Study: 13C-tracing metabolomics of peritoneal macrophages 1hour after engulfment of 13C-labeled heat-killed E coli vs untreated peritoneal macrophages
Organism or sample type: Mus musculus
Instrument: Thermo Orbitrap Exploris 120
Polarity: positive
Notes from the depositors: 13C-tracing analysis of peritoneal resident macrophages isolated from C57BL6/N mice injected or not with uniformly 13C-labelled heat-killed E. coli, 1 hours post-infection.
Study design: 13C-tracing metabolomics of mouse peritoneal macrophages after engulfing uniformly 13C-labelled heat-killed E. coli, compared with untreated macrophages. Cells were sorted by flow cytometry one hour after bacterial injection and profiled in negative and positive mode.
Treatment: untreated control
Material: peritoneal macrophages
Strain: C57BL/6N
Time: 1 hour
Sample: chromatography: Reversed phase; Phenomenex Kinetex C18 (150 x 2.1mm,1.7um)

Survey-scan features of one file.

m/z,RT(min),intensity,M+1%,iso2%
90.009,3.76,1.1e7,-,-
88.509,3.76,1.1e7,-,-
110.519,3.76,7.4e6,-,-
90.526,3.76,7.3e6,-,-
130.035,3.76,4.1e6,-,-
122.547,3.76,4.0e6,-,-
81.521,3.76,3.7e6,-,-
90.007,3.76,3.4e6,-,-
118.029,3.76,2.0e6,-,-
89.008,3.76,3.3e7,-,-
102.034,3.76,1.9e7,-,-
181.988,3.77,2.5e7,2,9
167.013,3.77,3.6e6,-,-
98.512,3.77,3.1e8,-,-
90.507,3.77,5.2e6,-,-
119.014,3.77,2.4e6,-,-
223.988,3.77,2.1e6,-,-
434.807,3.77,2.0e6,-,-
156.991,3.77,1.9e6,-,-
110.020,3.78,4.7e8,-,-
88.509,3.78,7.2e6,-,-
77.999,3.78,5.7e6,-,-
399.764,3.78,3.8e6,-,-
195.993,3.78,2.1e6,-,-
113.964,3.78,4.8e7,3,-
167.999,3.78,2.1e6,-,-
89.507,3.79,1.5e8,-,-
68.994,3.79,4.8e6,-,-
111.522,3.79,2.8e6,-,-
172.956,3.80,1.8e6,-,-
89.507,3.81,1.3e8,-,-
77.999,3.81,5.3e6,-,-
81.521,3.81,1.8e6,-,-
89.507,3.82,1.4e8,0,-
68.993,3.82,4.9e6,-,-
113.964,3.82,4.4e7,-,-
184.986,3.82,4.5e6,-,-
98.512,3.83,2.1e8,-,-
90.009,3.83,7.6e6,-,-
111.020,3.83,2.5e7,-,-
202.078,3.83,3.7e6,18,-
110.020,3.83,3.0e8,0,3
152.995,3.83,3.5e6,-,-
131.534,3.83,3.0e6,-,-
98.512,3.84,1.8e8,0,-
113.964,3.84,4.2e7,-,-
131.974,3.84,7.6e6,-,-
68.994,3.84,4.4e6,-,-
102.034,3.85,5.9e6,-,-
110.020,3.86,2.8e8,-,-
98.512,3.86,1.7e8,-,-
98.014,3.86,8.2e6,-,-
68.994,3.86,4.7e6,-,-
89.507,3.87,1.2e8,-,-
98.512,3.87,1.8e8,0,-
111.020,3.88,1.8e7,-,-
109.522,3.88,7.6e6,-,-
77.999,3.88,3.9e6,-,-
182.985,3.89,6.1e7,-,-
110.020,3.89,2.3e8,-,-
98.512,3.89,1.4e8,0,-
89.507,3.90,9.6e7,-,-
98.512,3.90,1.5e8,0,-
110.522,3.90,2.0e7,-,-
113.964,3.91,3.7e7,-,-
89.507,3.92,8.2e7,-,-
110.522,3.92,1.5e7,-,-
109.523,3.92,6.4e6,-,-
144.982,3.92,3.8e6,-,-
109.023,3.93,1.1e7,-,-
118.528,3.93,4.8e6,-,-
130.533,3.93,3.8e6,-,-
98.512,3.93,1.2e8,-,-
89.507,3.94,7.8e7,-,-
99.014,3.94,8.0e6,-,-
184.986,3.94,2.0e6,-,-
159.969,3.94,6.3e6,-,-
98.512,3.95,1.2e8,-,-
111.020,3.95,1.4e7,-,-
158.961,3.95,1.0e7,-,-
77.999,3.95,3.4e6,-,-
186.956,3.95,3.3e6,-,-
89.507,3.95,7.8e7,-,-
88.509,3.95,4.2e6,2,-
180.990,3.95,2.5e6,-,-
68.993,3.95,2.4e6,-,-
110.020,3.96,1.5e8,-,-
144.982,3.96,3.5e6,-,-
98.014,3.96,4.2e6,-,-
113.964,3.97,2.9e7,-,-
90.526,3.97,3.0e6,-,-
77.999,3.97,3.0e6,-,-
186.956,3.97,4.5e6,5,-
171.993,3.97,2.7e6,8,-
109.023,3.98,8.0e6,-,-
176.972,3.98,2.5e6,5,-
89.507,3.99,6.2e7,-,-
98.512,3.99,1.0e8,-,-
113.964,4.00,2.4e7,-,-
77.999,4.00,3.2e6,-,-
89.507,4.00,5.8e7,-,-
182.985,4.00,3.0e7,-,-
88.509,4.00,3.3e6,-,-
99.512,4.01,3.3e6,-,-
99.014,4.01,6.5e6,-,-
118.528,4.01,3.2e6,-,-
89.507,4.01,5.7e7,-,-
110.020,4.02,1.0e8,-,-
111.020,4.02,1.0e7,-,-
304.892,4.02,1.8e6,-,-
113.964,4.03,2.1e7,-,-
89.507,4.03,5.3e7,-,-
112.018,4.04,3.6e6,-,-
98.512,4.04,8.7e7,-,-
159.969,4.04,4.6e6,-,-
97.515,4.05,5.2e6,-,-
98.512,4.05,9.0e7,-,-
110.020,4.05,8.6e7,-,-
111.020,4.06,9.2e6,-,-
199.988,4.06,6.2e6,6,-
186.956,4.06,5.9e6,5,-
171.993,4.06,4.3e6,5,-
89.507,4.07,4.6e7,1,-
158.961,4.07,2.0e7,-,-
118.528,4.07,2.4e6,-,-
98.512,4.07,8.1e7,0,-
97.515,4.07,5.0e6,-,-
77.999,4.07,2.2e6,-,-
110.020,4.08,7.1e7,0,-
118.528,4.08,2.1e6,-,-
176.972,4.09,4.0e6,-,-
89.507,4.10,3.9e7,-,-
98.512,4.10,7.2e7,-,-
113.964,4.10,1.7e7,-,-
171.993,4.10,4.3e6,-,-
102.034,4.10,3.2e6,-,-
130.967,4.10,1.8e6,4,-
110.522,4.11,5.4e6,-,-
77.999,4.11,1.9e6,-,-
89.507,4.12,3.8e7,-,-
110.020,4.13,5.7e7,-,-
97.515,4.13,4.3e6,-,-
90.526,4.13,2.9e6,-,-
98.014,4.13,2.9e6,-,-
102.034,4.14,2.5e6,-,-
89.507,4.15,3.5e7,-,-
113.964,4.15,1.4e7,2,-
97.515,4.15,4.2e6,-,-
109.023,4.15,3.2e6,3,6
89.507,4.16,3.5e7,2,-
112.018,4.17,2.2e6,-,-
98.512,4.17,6.1e7,0,-
89.507,4.18,3.2e7,-,-
98.512,4.18,5.8e7,0,-
118.528,4.18,2.0e6,-,-
186.956,4.19,4.6e6,-,-
99.014,4.20,3.4e6,-,-
110.020,4.20,3.5e7,-,-
110.020,4.21,3.9e7,0,-
89.507,4.21,3.1e7,-,-
98.512,4.22,5.6e7,-,-
186.956,4.22,4.3e6,-,-
199.988,4.22,3.7e6,-,-
98.512,4.24,5.3e7,-,-
176.972,4.24,2.8e6,-,-
171.993,4.24,2.8e6,-,-
110.020,4.26,2.9e7,-,-
89.507,4.26,2.6e7,-,-
186.956,4.27,3.8e6,-,-
176.972,4.27,2.7e6,-,-
111.020,4.28,3.5e6,-,-
182.985,4.28,1.1e7,-,-
98.512,4.28,5.2e7,-,-
90.526,4.29,2.8e6,-,-
89.507,4.29,2.6e7,-,-
113.964,4.30,9.8e6,-,-
159.969,4.30,2.8e6,-,-
111.020,4.30,3.5e6,-,-
99.014,4.30,3.2e6,-,-
89.507,4.31,2.3e7,-,-
158.961,4.31,1.1e7,-,-
159.969,4.32,2.9e6,-,-
97.515,4.32,2.8e6,-,-
98.512,4.32,4.8e7,-,-
98.512,4.33,4.7e7,-,-
89.507,4.33,2.5e7,-,-
186.956,4.33,3.4e6,-,-
110.020,4.33,2.2e7,-,-
110.020,4.34,2.3e7,-,-
159.969,4.35,2.7e6,-,-
158.961,4.35,1.0e7,-,-
171.993,4.35,2.1e6,-,-
98.512,4.36,4.5e7,-,-
113.964,4.36,8.2e6,-,-
111.020,4.36,2.8e6,-,-
97.515,4.38,2.6e6,-,-
89.507,4.39,2.2e7,0,-
110.020,4.39,1.8e7,-,-
154.990,4.39,5.4e6,-,-
159.969,4.40,2.7e6,-,-
199.988,4.40,1.7e6,-,-
98.512,4.40,4.3e7,-,-
98.512,4.41,4.3e7,-,-
113.964,4.42,7.9e6,-,-
159.969,4.43,2.5e6,-,-
98.512,4.43,3.9e7,-,-
98.512,4.45,4.1e7,-,-
110.020,4.45,1.5e7,0,-
141.959,4.46,5.9e6,-,-
89.507,4.46,2.1e7,-,-
176.972,4.46,1.9e6,-,-
98.512,4.47,4.1e7,6,-
110.020,4.48,1.3e7,-,-
110.020,4.49,1.3e7,-,-
186.956,4.49,2.9e6,-,-
89.507,4.50,1.8e7,-,-
99.513,4.50,2.3e6,-,-
99.014,4.51,2.4e6,-,-
141.959,4.51,6.1e6,-,-
89.507,4.52,1.9e7,-,-
113.964,4.52,5.7e6,-,-
110.020,4.53,1.2e7,-,-
98.512,4.54,3.8e7,-,-
110.020,4.54,1.2e7,-,-
176.972,4.54,1.8e6,-,-
99.014,4.54,2.2e6,-,-
89.507,4.55,1.8e7,-,-
110.020,4.55,1.1e7,-,-
113.964,4.55,6.2e6,-,-
98.512,4.57,3.7e7,-,-
97.515,4.57,2.3e6,-,-
176.972,4.58,1.7e6,-,-
98.512,4.59,3.5e7,-,-
110.020,4.59,1.1e7,-,-
89.507,4.60,1.8e7,-,-
87.004,4.60,1.8e6,-,-
99.512,4.60,2.8e6,-,-
98.512,4.61,3.6e7,6,-
87.004,4.63,2.0e6,-,-
89.507,4.64,1.7e7,2,-
141.959,4.65,6.3e6,-,-
159.969,4.65,3.1e6,-,-
98.512,4.66,3.4e7,-,-
89.507,4.67,1.6e7,-,-
141.959,4.68,6.0e6,-,-
186.956,4.68,2.3e6,-,-
110.020,4.69,8.1e6,-,-
99.513,4.69,2.2e6,-,-
98.512,4.70,3.3e7,0,-
89.507,4.70,1.6e7,-,-
110.020,4.70,7.9e6,-,-
98.512,4.71,3.3e7,0,-
89.507,4.72,1.6e7,-,-
141.959,4.72,6.3e6,-,-
98.512,4.72,3.4e7,-,-
87.004,4.72,1.9e6,-,-
89.507,4.73,1.6e7,-,-
99.513,4.75,2.4e6,-,-
113.964,4.76,5.1e6,-,-
159.969,4.76,3.0e6,-,-
89.507,4.76,1.5e7,-,-
99.513,4.77,2.3e6,-,-
89.507,4.79,1.5e7,-,-
113.964,4.79,4.9e6,-,-
99.513,4.79,2.6e6,-,-
186.956,4.79,2.3e6,-,-
98.512,4.81,3.1e7,-,-
141.959,4.81,6.3e6,-,-
97.515,4.81,2.0e6,-,-
98.512,4.82,3.1e7,-,-
89.507,4.82,1.5e7,-,-
110.020,4.82,6.7e6,0,-
98.512,4.83,3.1e7,-,-
113.964,4.83,5.1e6,-,-
89.507,4.84,1.5e7,-,-
141.959,4.85,6.3e6,-,-
89.507,4.87,1.4e7,-,-
89.507,4.88,1.5e7,-,-
113.964,4.89,4.6e6,-,-
141.959,4.92,6.6e6,-,-
89.507,4.93,1.4e7,-,-
89.507,4.95,1.4e7,-,-
98.512,4.97,3.1e7,-,-
113.964,4.98,4.4e6,-,-
